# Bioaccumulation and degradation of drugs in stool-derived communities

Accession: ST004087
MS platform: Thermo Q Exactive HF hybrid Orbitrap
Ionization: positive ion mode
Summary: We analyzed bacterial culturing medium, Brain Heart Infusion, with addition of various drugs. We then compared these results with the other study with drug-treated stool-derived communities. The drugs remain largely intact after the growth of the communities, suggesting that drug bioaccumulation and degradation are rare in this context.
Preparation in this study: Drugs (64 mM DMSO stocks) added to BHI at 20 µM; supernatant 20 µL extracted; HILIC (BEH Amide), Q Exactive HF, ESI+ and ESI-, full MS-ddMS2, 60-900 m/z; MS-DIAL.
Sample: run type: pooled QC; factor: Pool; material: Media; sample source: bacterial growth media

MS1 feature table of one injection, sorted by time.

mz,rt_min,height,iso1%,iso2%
476.2256,2.17,3.6e5,-,-
157.1336,2.17,3.5e5,-,-
229.0972,2.17,4.7e6,18,-
725.3987,2.17,3.2e6,29,-
173.1285,2.17,1.6e6,-,-
76.0762,2.17,1.3e6,-,-
229.1548,2.17,1.3e6,-,-
550.3357,2.17,9.3e5,21,-
479.2868,2.17,8.1e5,-,-
673.4030,2.17,7.3e5,-,-
413.2757,2.17,7.2e5,-,-
513.2690,2.17,7.1e5,-,-
549.3400,2.17,7.0e5,-,-
224.1505,2.17,4.5e5,-,-
546.3273,2.17,4.2e5,-,-
630.3624,2.17,3.9e5,-,-
524.3445,2.18,2.1e6,38,-
581.3663,2.18,1.4e6,34,-
657.3970,2.18,1.0e6,-,-
158.0965,2.18,8.7e5,-,-
210.1237,2.18,5.3e5,-,-
221.1033,2.19,2.3e6,-,-
386.1683,2.19,2.1e6,-,-
631.3202,2.19,1.4e6,-,-
282.1562,2.19,1.3e6,-,-
126.0663,2.19,1.1e6,-,-
422.2399,2.19,8.8e5,-,-
433.2448,2.19,8.6e5,27,-
732.4661,2.19,7.8e5,-,-
170.0812,2.19,5.8e5,-,-
253.1544,2.19,5.2e5,-,-
616.3816,2.19,5.0e5,-,-
171.1128,2.19,4.9e5,-,-
220.1082,2.19,4.3e5,-,-
314.1473,2.19,4.3e5,-,-
267.1162,2.19,3.7e5,-,-
498.3288,2.19,3.5e5,-,-
362.2079,2.19,4.5e6,23,-
393.2357,2.19,4.1e6,18,-
276.1708,2.19,4.0e6,17,-
303.1062,2.19,2.0e6,-,-
326.1711,2.19,1.2e6,22,-
305.1498,2.19,1.0e6,-,-
399.2599,2.19,9.8e5,31,-
225.1598,2.19,9.0e5,-,-
125.0711,2.19,8.9e5,-,-
602.3662,2.19,7.2e5,-,-
60.5459,2.19,5.2e5,-,-
181.0720,2.19,5.0e5,-,-
799.5064,2.19,4.7e5,-,-
243.1833,2.19,4.2e5,-,-
401.2760,2.19,4.0e5,-,-
60.5469,2.19,3.8e5,-,-
229.0641,2.20,3.6e6,-,-
360.1949,2.20,2.6e6,20,-
207.0878,2.20,2.5e6,-,-
638.3873,2.20,1.6e6,36,-
210.1601,2.20,1.4e6,-,-
259.1652,2.20,9.9e5,-,-
548.2577,2.20,9.7e5,-,-
336.1920,2.20,9.3e5,22,-
618.3609,2.20,7.2e5,-,-
414.2350,2.20,6.6e5,-,-
399.2734,2.20,6.5e5,-,-
228.0688,2.20,6.2e5,-,-
317.1708,2.20,6.0e5,-,-
349.1759,2.20,5.4e5,-,-
477.2714,2.20,5.3e5,-,-
321.1445,2.20,5.2e5,-,-
419.1903,2.20,5.0e5,-,-
219.1240,2.20,4.9e5,-,-
724.4004,2.20,4.8e5,-,-
289.2234,2.20,4.4e5,-,-
519.2929,2.20,4.3e5,-,-
339.1663,2.20,3.9e5,-,-
455.2616,2.21,4.1e6,23,-
213.1234,2.21,4.1e6,10,-
251.1140,2.21,3.6e6,-,-
115.0868,2.21,3.6e6,-,-
185.1285,2.21,2.2e6,10,-
239.1390,2.21,2.0e6,-,-
153.0540,2.21,1.8e6,-,-
258.1086,2.21,1.6e6,-,-
376.1605,2.21,1.6e6,17,-
236.1758,2.21,1.5e6,-,-
271.1652,2.21,1.4e6,-,-
461.3336,2.21,1.4e6,-,-
268.1041,2.21,1.3e6,-,-
225.0871,2.21,1.3e6,-,-
181.0972,2.21,1.3e6,-,-
378.1659,2.21,1.2e6,-,-
346.2338,2.21,1.1e6,-,-
428.2507,2.21,1.0e6,-,-
358.2086,2.21,8.6e5,-,-
355.1612,2.21,8.5e5,-,-
441.2233,2.21,8.3e5,-,-
547.2977,2.21,8.0e5,35,-
185.0922,2.21,7.6e5,-,-
302.1710,2.21,7.5e5,-,-
210.1352,2.21,7.2e5,-,-
379.1977,2.21,6.8e5,-,-
99.3006,2.21,6.7e5,-,-
240.1230,2.21,6.3e5,-,-
351.2022,2.21,6.3e5,-,-
170.0924,2.21,6.0e5,-,-
415.2190,2.21,5.6e5,-,-
172.9564,2.21,5.5e5,-,-
259.1289,2.21,5.5e5,-,-
441.2460,2.21,5.5e5,-,-
228.1345,2.21,5.3e5,-,-
414.1875,2.21,5.1e5,-,-
62.0357,2.21,4.9e5,-,-
720.3817,2.21,4.6e5,-,-
135.0303,2.21,4.6e5,-,-
298.2283,2.21,4.4e5,-,-
314.2077,2.21,4.3e5,-,-
507.2090,2.21,4.1e5,-,-
236.0589,2.21,4.0e5,-,-
264.2437,2.21,4.0e5,-,-
99.3027,2.21,4.0e5,-,-
304.1660,2.22,4.6e6,16,-
404.1330,2.22,2.3e6,-,-
689.4349,2.22,2.2e6,37,10
358.1428,2.22,2.1e6,16,-
604.3457,2.22,1.7e6,34,-
240.1707,2.22,1.5e6,-,-
209.1285,2.22,1.4e6,-,-
140.0819,2.22,1.3e6,-,-
335.1460,2.22,9.4e5,-,-
484.3129,2.22,7.0e5,-,-
182.0813,2.22,6.3e5,-,-
145.1336,2.22,5.5e5,-,-
132.5721,2.22,4.6e5,-,-
484.2770,2.22,4.6e5,-,-
123.0555,2.22,4.5e5,-,-
250.1187,2.22,4.2e5,-,-
190.1075,2.22,4.2e5,-,-
258.1339,2.22,4.1e5,-,-
263.1423,2.22,4.7e6,-,-
235.0748,2.22,1.6e6,-,-
225.1235,2.22,1.4e6,-,-
429.2348,2.22,7.4e5,-,-
232.1291,2.22,4.8e5,-,-
279.6681,2.22,4.2e5,-,-
653.3396,2.22,4.1e5,43,-
188.1394,2.22,3.4e5,-,-
180.1020,2.23,2.3e6,8,-
344.1818,2.23,2.2e6,15,-
233.1035,2.23,1.7e6,-,-
345.2214,2.23,1.2e6,43,-
203.1294,2.23,9.8e5,-,-
232.1677,2.23,7.1e5,-,-
193.0973,2.23,6.3e5,-,-
199.1079,2.23,4.0e5,-,-
475.2382,2.23,3.6e5,-,-
338.1825,2.24,2.0e6,17,-
419.2323,2.24,1.8e6,22,-
86.0968,2.24,1.4e6,-,-
317.1821,2.24,8.5e5,-,-
343.1880,2.24,2.9e6,-,-
711.0704,2.24,2.3e6,10,109
329.1500,2.24,1.2e6,-,-
709.0736,2.24,1.0e6,-,-
474.2355,2.24,7.0e5,-,-
719.0583,2.24,5.4e5,-,-
338.0505,2.24,4.5e5,-,-
228.1231,2.24,4.5e5,-,-
226.1186,2.24,4.4e5,-,-
334.1399,2.24,4.3e5,-,-
446.0544,2.24,3.5e5,-,-
444.0572,2.24,3.4e5,-,-
295.1653,2.25,4.5e6,19,-
715.0647,2.25,2.1e6,-,-
717.0618,2.25,1.3e6,-,-
279.0980,2.25,8.9e5,-,-
202.0824,2.26,2.0e6,-,-
185.0558,2.26,8.6e5,-,-
157.1086,2.26,1.2e6,-,-
375.1914,2.26,1.1e6,-,-
70.0663,2.26,5.3e5,-,-
332.1277,2.26,5.3e5,-,-
493.2297,2.26,4.1e5,-,-
160.1082,2.27,2.7e6,-,-
273.1919,2.27,2.4e6,-,-
247.1081,2.27,2.1e6,-,-
490.2763,2.27,1.7e6,-,-
199.0716,2.27,1.6e6,-,-
213.1062,2.27,1.5e6,-,-
63.7903,2.27,1.4e6,-,-
132.0656,2.27,1.4e6,-,-
118.0865,2.27,1.4e6,-,-
159.1242,2.27,1.3e6,-,-
84.9117,2.27,1.2e6,-,-
63.7915,2.27,9.7e5,-,-
146.0813,2.27,9.2e5,-,-
371.1929,2.27,7.4e5,-,-
417.2166,2.27,7.4e5,-,-
235.1438,2.27,7.3e5,-,-
427.2074,2.27,7.1e5,-,-
257.1498,2.27,5.7e5,-,-
201.1236,2.27,5.7e5,-,-
249.1237,2.27,5.5e5,-,-
167.1180,2.27,4.9e5,-,-
496.2765,2.27,4.6e5,-,-
162.0762,2.27,4.5e5,-,-
261.1274,2.27,4.0e5,-,-
375.2032,2.27,3.9e5,-,-
242.1863,2.28,4.4e6,-,-
141.1023,2.28,4.1e6,-,-
227.1392,2.28,4.0e6,11,-
216.0980,2.28,3.8e6,-,-
260.1430,2.28,3.1e6,16,-
408.2242,2.28,2.7e6,-,-
287.1716,2.28,2.4e6,-,-
210.1006,2.28,2.0e6,-,-
189.1135,2.28,1.1e6,-,-
217.1180,2.28,1.0e6,-,-
63.7904,2.28,9.2e5,-,-
601.3345,2.28,8.5e5,-,-
288.1558,2.28,7.4e5,-,-
110.0716,2.28,7.3e5,-,-
86.9091,2.28,5.6e5,-,-
321.1558,2.28,5.1e5,-,-
212.1397,2.28,3.6e5,-,-
84.0812,2.28,3.0e6,-,-
477.2382,2.28,2.4e6,-,-
116.0708,2.28,1.2e6,-,-
712.4147,2.28,8.2e5,-,-
96.3117,2.28,7.7e5,-,-
272.1608,2.28,6.5e5,-,-
359.2284,2.28,4.4e5,-,-
146.0602,2.29,3.5e6,-,-
499.1989,2.29,2.9e6,22,-
145.1084,2.29,2.6e6,-,-
409.1872,2.29,1.9e6,-,-
515.1937,2.29,1.8e6,-,-
230.0427,2.29,1.8e6,-,-
269.1262,2.29,1.6e6,-,-
320.1717,2.29,1.3e6,-,-
215.1391,2.29,1.1e6,-,-
96.3098,2.29,1.1e6,-,-
301.0952,2.29,9.3e5,-,-
210.1286,2.29,3.4e6,-,-
144.0810,2.29,3.3e6,-,-
159.0918,2.29,3.2e6,-,-
91.0546,2.29,2.8e6,-,-
664.1915,2.29,2.2e6,-,-
553.3348,2.29,2.0e6,40,-
315.1818,2.29,1.9e6,-,-
591.2905,2.29,1.6e6,33,-
132.0810,2.29,1.6e6,-,-
190.0863,2.29,1.4e6,-,-
206.0946,2.29,1.4e6,-,-
77.0393,2.29,1.4e6,-,-
166.6878,2.29,1.3e6,-,-
165.4881,2.29,1.3e6,-,-
370.1743,2.29,1.1e6,-,-
192.0959,2.29,1.1e6,-,-
93.0703,2.29,8.8e5,-,-
119.0731,2.29,7.6e5,-,-
170.0600,2.29,7.0e5,-,-
240.1456,2.29,6.9e5,-,-
74.0245,2.29,3.6e5,-,-
112.8960,2.30,3.8e6,-,-
457.1964,2.30,3.0e6,-,-
315.9309,2.30,1.6e6,-,-
207.1129,2.30,9.9e5,-,-
545.1178,2.30,8.4e5,-,-
121.0780,2.30,8.1e5,-,-
121.0650,2.30,7.1e5,-,-
104.0627,2.30,5.0e5,-,-
282.0488,2.31,2.7e6,-,-
130.0652,2.31,1.6e6,-,-
244.0930,2.31,1.3e6,-,-
331.1169,2.31,1.3e6,-,-
112.0508,2.31,1.2e6,-,-
314.2075,2.31,6.6e5,-,-
131.1180,2.31,4.8e6,-,-
409.9209,2.31,3.2e6,-,-
206.8860,2.31,2.8e6,-,-
100.0760,2.31,2.2e6,-,-
124.9228,2.31,2.1e6,-,-
404.1350,2.31,1.7e6,-,-
437.2161,2.31,1.6e6,-,-
114.8930,2.31,1.4e6,-,-
471.2008,2.31,1.3e6,-,-
117.1024,2.31,1.3e6,-,-
201.0888,2.31,1.1e6,-,-
327.9574,2.31,1.1e6,-,-
79.9902,2.31,1.0e6,-,-
602.3658,2.31,7.8e5,-,-
411.0487,2.32,2.2e6,-,-
114.0916,2.32,2.0e6,-,-
433.2448,2.32,1.9e6,-,-
399.2603,2.32,1.9e6,28,-
252.0457,2.32,1.8e6,-,-
302.1500,2.32,1.6e6,-,-
292.8456,2.32,1.2e6,-,-
629.2458,2.32,4.9e5,-,-
290.8473,2.33,4.2e6,-,-
265.1118,2.33,3.3e6,-,-
375.9365,2.33,3.0e6,-,-
377.0643,2.33,2.7e6,-,-
427.2186,2.33,1.8e6,-,-
459.8984,2.33,1.6e6,-,-
293.9732,2.33,1.3e6,-,-
465.1746,2.33,1.2e6,-,-
544.9868,2.33,8.8e5,-,-
488.0963,2.33,7.5e5,-,-
558.3134,2.33,6.8e5,-,-
173.1286,2.33,2.2e6,-,-
195.1605,2.33,1.6e6,-,-
132.5284,2.33,1.4e6,-,-
461.0257,2.33,1.4e6,-,-
75.0323,2.33,9.0e5,-,-
141.0004,2.33,6.5e5,-,-
441.2343,2.33,4.9e5,-,-
469.1880,2.33,4.7e5,-,-
104.9205,2.33,3.8e5,-,-
87.0939,2.34,1.6e6,-,-
524.3080,2.34,1.5e6,39,-
345.1844,2.34,1.4e6,-,-
242.1612,2.34,1.3e6,-,-
431.2319,2.34,9.6e5,-,-
543.8597,2.34,8.2e5,-,-
728.4080,2.34,5.1e5,-,-
447.2267,2.34,4.6e5,-,-
264.1109,2.35,9.6e5,-,-
656.2142,2.35,7.7e5,-,-
305.0665,2.35,1.3e6,-,-
618.2594,2.35,1.2e6,37,-
548.3071,2.35,8.3e5,-,-
425.2755,2.35,4.8e5,-,-
295.1652,2.36,2.4e6,-,-
300.0414,2.36,1.7e6,-,-
360.1919,2.36,1.3e6,-,-
569.7703,2.36,1.2e6,-,-
230.1519,2.36,1.0e6,-,-
359.2289,2.36,8.8e5,-,-
327.1425,2.36,6.9e5,-,-
607.3818,2.36,6.9e5,-,-
70.0658,2.36,6.7e5,-,-
312.2034,2.36,6.1e5,-,-
171.1128,2.36,5.0e5,-,-
404.1581,2.36,4.2e5,-,-
330.1660,2.37,3.7e6,-,-
196.0968,2.37,1.9e6,-,-
550.7927,2.37,1.8e6,56,-
588.3504,2.37,1.6e6,36,-
368.1219,2.37,1.5e6,-,-
711.3601,2.37,1.4e6,92,-
631.3448,2.37,1.1e6,-,-
239.1138,2.37,1.0e6,-,-
286.1399,2.37,7.4e5,-,-
765.4867,2.37,6.8e5,-,-
196.1807,2.37,6.8e5,-,-
384.1895,2.37,6.4e5,-,-
719.8725,2.37,6.3e5,-,-
213.1234,2.37,5.9e5,-,-
182.9853,2.37,4.9e5,-,-
445.2114,2.37,4.7e5,-,-
669.3005,2.37,4.5e5,-,-
340.1633,2.37,3.9e6,-,-
144.1019,2.37,3.4e6,-,-
212.1394,2.37,2.1e6,-,-
233.0437,2.37,1.9e6,-,-
270.1563,2.37,1.5e6,-,-
160.0970,2.37,1.4e6,-,-
322.1763,2.38,4.4e6,14,-
182.0812,2.38,2.7e6,-,-
360.1321,2.38,2.7e6,-,-
132.1127,2.38,2.5e6,-,-
209.1285,2.38,2.4e6,-,-
358.1198,2.38,1.5e6,-,-
839.4479,2.38,1.5e6,-,-
356.1585,2.38,1.2e6,-,-
260.0531,2.38,7.5e5,-,-
258.1238,2.38,6.2e5,-,-
456.2813,2.38,4.4e5,-,-
132.0752,2.39,4.8e6,-,-
313.1275,2.39,4.7e6,-,-
318.2024,2.39,2.0e6,-,-
346.2341,2.39,1.9e6,-,-
617.3290,2.39,1.6e6,-,-
300.1918,2.39,7.5e5,-,-
553.2986,2.39,3.7e6,-,-
326.2075,2.39,3.5e6,-,-
275.1714,2.39,3.5e6,-,-
320.1635,2.39,3.1e6,-,-
281.1497,2.39,2.1e6,-,-
821.4404,2.39,1.9e6,-,-
547.2977,2.39,1.6e6,-,-
859.3962,2.39,1.6e6,-,-
461.2607,2.39,1.6e6,-,-
199.1078,2.39,8.9e5,-,-
104.0708,2.40,1.2e6,-,-
443.2862,2.40,2.6e6,-,-
187.1076,2.40,8.2e5,-,-
117.7278,2.41,4.5e6,-,-
249.1268,2.41,3.7e6,-,-
